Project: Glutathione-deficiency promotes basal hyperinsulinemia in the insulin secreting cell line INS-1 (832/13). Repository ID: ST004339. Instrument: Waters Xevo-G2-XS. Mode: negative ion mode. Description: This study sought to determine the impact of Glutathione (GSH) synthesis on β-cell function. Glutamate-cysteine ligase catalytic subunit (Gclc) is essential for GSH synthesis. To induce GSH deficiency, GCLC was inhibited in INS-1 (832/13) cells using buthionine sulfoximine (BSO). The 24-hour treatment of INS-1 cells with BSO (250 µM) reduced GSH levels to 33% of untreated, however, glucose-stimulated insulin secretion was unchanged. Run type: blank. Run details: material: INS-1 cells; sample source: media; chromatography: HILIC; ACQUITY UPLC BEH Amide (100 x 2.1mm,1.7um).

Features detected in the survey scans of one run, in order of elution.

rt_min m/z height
7.16 416.307 6.9e3
7.16 346.975 6.5e3
7.16 774.678 6.0e3
7.16 180.972 5.9e3
7.16 80.962 5.7e3
7.16 79.547 4.5e3
7.16 448.795 4.4e3
7.16 638.782 4.3e3
7.16 520.830 3.6e3
7.16 196.949 3.3e3
7.16 348.837 3.3e3
7.17 216.928 3.6e4
7.17 438.792 2.4e4
7.17 218.890 2.0e4
7.17 314.899 1.9e4
7.17 444.951 1.4e4
7.17 516.859 1.4e4
7.17 536.766 1.2e4
7.17 498.848 1.1e4
7.17 400.872 8.3e3
7.17 416.061 6.9e3
7.17 428.838 6.3e3
7.17 736.759 6.0e3
7.17 596.737 5.7e3
7.17 388.819 5.2e3
7.17 558.813 5.1e3
7.17 584.886 5.0e3
7.17 618.785 3.3e3
7.17 398.887 5.6e3
7.17 285.020 4.7e3
7.17 432.856 4.1e3
7.17 694.711 4.1e3
7.17 362.951 3.7e3
7.18 156.935 1.2e4
7.18 447.795 1.1e4
7.18 437.807 3.7e3
7.18 237.901 1.7e4
7.18 320.906 1.3e4
7.19 356.861 6.4e3
7.20 187.108 8.1e3
7.20 405.127 7.2e3
7.20 497.165 4.9e3
7.22 555.055 1.2e4
7.22 531.111 9.5e3
7.22 651.066 3.4e3
7.23 553.091 1.0e4
7.23 247.093 4.0e3
7.23 273.073 4.0e3
7.23 673.051 3.3e3
7.24 455.116 7.8e3
7.24 359.125 5.4e3
7.24 239.898 5.0e3
7.24 225.006 4.0e3
7.24 220.879 5.7e3
7.25 420.196 4.0e3
7.25 268.900 6.4e3
7.25 135.944 3.4e3
7.27 325.035 1.2e4
7.27 237.093 3.8e3
7.29 469.202 5.2e3
7.29 281.027 6.7e3
7.29 454.109 4.4e3
7.29 425.014 4.0e3
7.30 151.983 1.5e4
7.30 357.078 1.1e4
7.30 423.051 1.1e4
7.30 381.025 1.0e4
7.30 521.026 8.5e3
7.30 389.049 8.0e3
7.32 457.157 6.2e3
7.34 210.990 3.6e3
7.34 265.146 4.0e3
7.35 178.883 3.7e3
7.36 316.875 5.4e3
7.37 256.909 4.1e3
7.37 258.948 3.8e3
7.37 196.894 7.1e3
7.37 454.811 5.2e3
7.38 398.882 5.0e3
7.38 514.780 4.2e3
7.41 248.970 8.7e3
7.41 480.125 3.4e3
7.41 239.017 6.1e3
7.42 405.127 2.2e4
7.42 263.159 1.8e4
7.42 493.149 1.0e4
7.42 294.083 8.5e3
7.42 499.036 6.5e3
7.42 563.121 5.5e3
7.42 125.107 5.0e3
7.42 145.097 4.5e3
7.42 219.045 4.0e3
7.42 451.194 3.4e3
7.42 167.118 3.4e3
7.42 459.176 3.2e3
7.42 354.061 1.6e4
7.42 477.189 9.8e3
7.42 427.108 8.9e3
7.42 389.151 5.0e3
7.42 440.131 3.2e3
7.43 426.022 3.8e4
7.45 167.997 3.9e3
7.45 265.146 5.2e3
7.45 260.935 3.3e3
7.45 274.869 3.2e3
7.47 298.867 7.7e3
7.47 285.020 3.8e3
7.48 232.944 1.3e4
7.48 156.935 7.8e3
7.48 374.847 4.3e4
7.48 434.813 1.3e4
7.48 297.869 8.2e3
7.48 274.873 3.5e3
7.48 256.909 3.4e3
7.49 278.859 1.8e4
7.49 454.807 3.3e3
7.50 210.992 8.2e3
7.50 265.149 5.2e3
7.51 315.879 5.4e3
7.51 214.940 1.4e4
7.52 154.974 2.2e4
7.52 232.950 9.9e3
7.52 310.928 3.6e3
7.52 136.963 5.3e3
7.53 132.029 6.3e3
7.53 265.146 5.8e3
7.54 255.232 7.7e3
7.54 375.846 5.8e3
7.54 203.102 5.6e3
7.54 276.872 4.5e3
7.54 274.873 3.4e3
7.55 237.908 2.8e4
7.55 422.527 3.5e3
7.56 233.957 5.3e3
7.56 258.951 6.3e3
7.57 246.968 8.2e3
7.57 233.954 4.5e3
7.57 595.094 1.3e4
7.57 356.837 7.5e3
7.57 285.020 4.4e3
7.58 252.924 1.5e4
7.59 688.214 4.0e3
7.59 156.011 4.0e3
7.61 337.206 3.2e3
7.62 248.973 9.0e3
7.62 339.200 1.1e4
7.63 312.172 4.2e3
7.64 152.985 1.5e4
7.65 248.970 9.0e3
7.65 411.023 4.3e3
7.66 311.168 2.3e4
7.66 402.994 1.2e4
7.66 412.025 9.3e3
7.66 297.152 8.3e3
7.66 291.080 4.6e3
7.66 432.822 3.5e3
7.66 297.044 3.2e3
7.67 265.146 5.9e3
7.67 218.945 8.9e3
7.68 328.020 4.0e3
7.68 327.182 3.6e3
7.68 312.891 2.5e4
7.68 175.946 4.6e3
7.68 232.925 3.5e3
7.69 141.016 6.1e3
7.69 294.879 4.2e4
7.69 372.858 1.4e4
7.69 239.017 4.2e3
7.70 340.021 1.5e4
7.70 235.913 1.3e4
7.70 285.020 4.5e3
7.70 252.924 1.9e4
7.70 258.951 8.5e3
7.70 390.867 3.3e3
7.71 297.044 3.5e3
7.72 661.089 2.8e4
7.72 519.134 8.3e3
7.72 617.098 6.9e3
7.72 433.130 5.0e3
7.73 248.076 3.0e4
7.73 417.169 2.7e4
7.73 563.361 2.3e4
7.73 443.078 2.0e4
7.73 314.037 1.4e4
7.73 501.121 1.3e4
7.73 543.079 1.0e4
7.73 482.131 9.1e3
7.73 509.108 8.6e3
7.73 128.034 7.2e3
7.73 585.104 6.5e3
7.73 499.085 6.0e3
7.73 587.065 5.7e3
7.73 545.110 4.2e3
7.73 563.554 3.8e3
7.73 581.082 3.8e3
7.73 433.124 3.7e3
7.73 465.117 3.5e3
7.73 526.122 1.8e4
7.73 570.111 9.9e3
7.73 519.129 7.9e3
7.73 416.174 5.4e3
7.73 322.025 3.9e3
7.74 391.151 5.3e3
7.75 387.046 2.4e4
7.75 569.171 7.0e3
7.75 291.084 4.0e3
7.75 256.063 3.2e3
7.76 201.023 4.9e3
7.76 405.088 3.5e3
7.76 248.973 9.8e3
7.76 409.055 4.5e3
7.76 440.129 4.3e3
7.76 435.125 4.0e3
7.77 438.123 7.9e3
7.77 437.121 4.9e3
7.77 401.070 3.9e4
7.78 111.008 2.1e4
7.78 425.080 1.8e4
7.78 280.105 6.8e3
7.78 238.094 5.5e3
7.78 852.740 3.4e3
7.79 294.082 3.2e4
7.79 610.114 2.5e4
7.79 239.017 1.5e4
7.79 545.213 5.2e3
7.79 415.094 4.7e3
7.79 306.085 3.4e3
7.79 174.040 3.5e3
7.80 611.115 6.2e3
7.81 235.913 7.7e3
7.81 314.885 5.3e3
7.81 457.155 3.5e3
7.81 329.006 5.9e3
7.81 209.029 4.5e3
7.81 198.981 4.2e3
7.82 248.970 8.3e3
7.82 192.022 7.9e3
7.82 308.100 6.9e3
7.82 232.925 8.1e3
7.83 476.192 2.6e4
7.83 433.200 1.7e4
7.83 415.188 6.6e3
7.83 432.201 3.4e3
7.84 349.163 2.9e4
7.84 496.160 4.3e3
7.84 469.423 3.4e3
7.85 505.987 2.9e4
7.85 280.101 1.3e4
7.85 293.061 1.0e4
7.85 1067.286 6.3e3
7.85 203.103 4.9e3
7.85 623.291 4.4e3
7.85 567.197 3.8e3
7.85 431.151 3.7e3
7.85 259.129 3.2e3
7.86 348.177 4.0e4
7.86 156.077 2.9e4
7.86 145.097 2.9e4
7.86 154.060 2.0e4
7.86 1067.660 1.3e4
7.86 1067.538 1.2e4
7.86 315.136 1.2e4
7.86 173.341 1.1e4
7.86 217.119 1.0e4
7.86 1067.410 9.4e3
7.86 179.123 7.5e3
7.86 1070.409 6.6e3
7.86 1068.035 6.2e3
7.86 1070.285 5.3e3
7.86 1070.157 4.4e3
7.86 1068.165 3.3e3
7.86 948.809 3.3e3
7.86 1072.907 3.2e3
7.86 369.196 1.6e4
7.86 255.107 8.5e3
7.86 425.123 5.2e3
7.86 271.080 4.3e3
7.86 1087.791 3.2e3
7.87 495.199 1.5e4
7.87 398.122 9.0e3
7.87 173.956 5.5e3
7.87 540.195 3.8e3
7.87 449.163 3.6e3
7.87 494.203 3.6e3
7.87 314.140 3.3e3
7.87 280.105 1.3e4
7.87 190.071 4.0e3
7.87 445.193 3.2e3
7.88 316.115 1.1e4
7.88 266.087 3.9e3
7.88 196.071 5.3e3
7.88 120.011 4.4e3
7.88 670.466 3.6e3
7.91 168.113 6.8e3
7.91 449.156 3.3e3
7.91 308.101 6.7e3
7.92 315.100 1.1e4
7.92 240.047 4.6e3
7.93 340.838 2.0e4
7.93 158.924 1.9e4
7.93 136.963 1.8e4
7.93 302.052 1.5e4
7.93 435.127 1.1e4
7.93 436.132 1.0e4
7.93 587.134 9.1e3
7.93 320.062 9.0e3
7.93 433.116 8.4e3
7.93 514.951 7.0e3
7.93 426.020 5.3e3
7.93 387.046 2.7e4
7.93 236.904 1.7e4
7.93 176.935 1.2e4
7.93 254.911 7.7e3
7.93 329.004 7.5e3
7.93 252.924 7.2e3
7.93 296.872 6.8e3
7.93 563.121 5.3e3
7.93 314.880 5.0e3
7.93 235.913 5.0e3
7.93 432.110 4.3e3
7.93 328.021 4.0e3
7.93 297.151 3.4e3
7.93 246.061 3.4e3
7.94 248.973 8.1e3
7.94 328.018 4.2e3
7.94 457.151 3.6e3
7.94 425.080 8.2e3
7.94 132.028 3.8e3
7.94 265.146 3.3e3
7.95 513.152 3.5e3
7.95 457.157 3.2e3
7.96 482.961 4.5e3
7.96 233.028 4.0e3
7.97 503.971 5.9e3
7.97 572.182 8.7e3
7.97 571.178 7.8e3
7.97 570.172 3.5e3
7.98 623.293 1.6e4
7.98 622.295 3.4e3
7.98 630.209 6.9e3
7.98 631.213 6.9e3
7.98 433.199 3.7e3
7.99 611.144 1.7e4
7.99 405.127 1.1e4
7.99 295.085 4.7e3
7.99 545.245 4.1e3
7.99 629.208 3.4e3
8.00 217.119 2.3e4
8.00 209.029 5.8e3
8.00 612.145 4.4e3
8.00 118.040 3.6e3
8.00 187.108 3.5e3
8.01 239.014 9.0e3
8.01 567.195 3.5e3
8.01 319.063 2.8e4
8.01 145.375 2.3e4
8.01 151.117 8.9e3
8.01 227.099 8.8e3
8.01 317.873 4.7e3
8.01 496.157 4.2e3
8.01 313.183 3.8e3
8.02 154.061 1.5e4
8.02 321.060 4.2e3
8.02 398.122 9.0e3
8.02 130.086 5.1e3
8.02 431.148 3.8e3
8.02 155.946 3.4e3
8.03 280.101 9.2e3
8.03 162.030 3.9e3
8.04 773.199 1.6e4
8.04 449.102 6.2e3
8.05 173.957 9.1e3
8.05 192.022 9.6e3
8.06 280.105 9.2e3
8.06 221.031 3.3e3
8.06 266.084 3.3e3
8.07 294.883 9.7e3
8.08 111.008 2.5e4
8.10 248.973 7.8e3
8.10 420.807 5.8e3
8.10 156.011 3.8e3
8.11 398.823 3.4e4
8.11 318.857 1.4e4
8.11 198.907 9.2e3
8.11 236.904 7.8e3
8.11 235.913 3.4e3
8.14 425.121 4.8e3
8.16 294.883 1.4e4
8.16 371.104 3.6e3
8.17 469.199 4.8e3
8.17 265.146 4.0e3
8.20 478.792 1.1e4
8.20 236.907 7.8e3
8.20 486.131 5.4e3
8.20 442.093 3.4e3
8.20 415.094 6.0e3
8.20 314.885 3.2e3
8.21 296.874 4.4e3
8.22 276.872 4.0e3
8.25 221.028 3.2e3
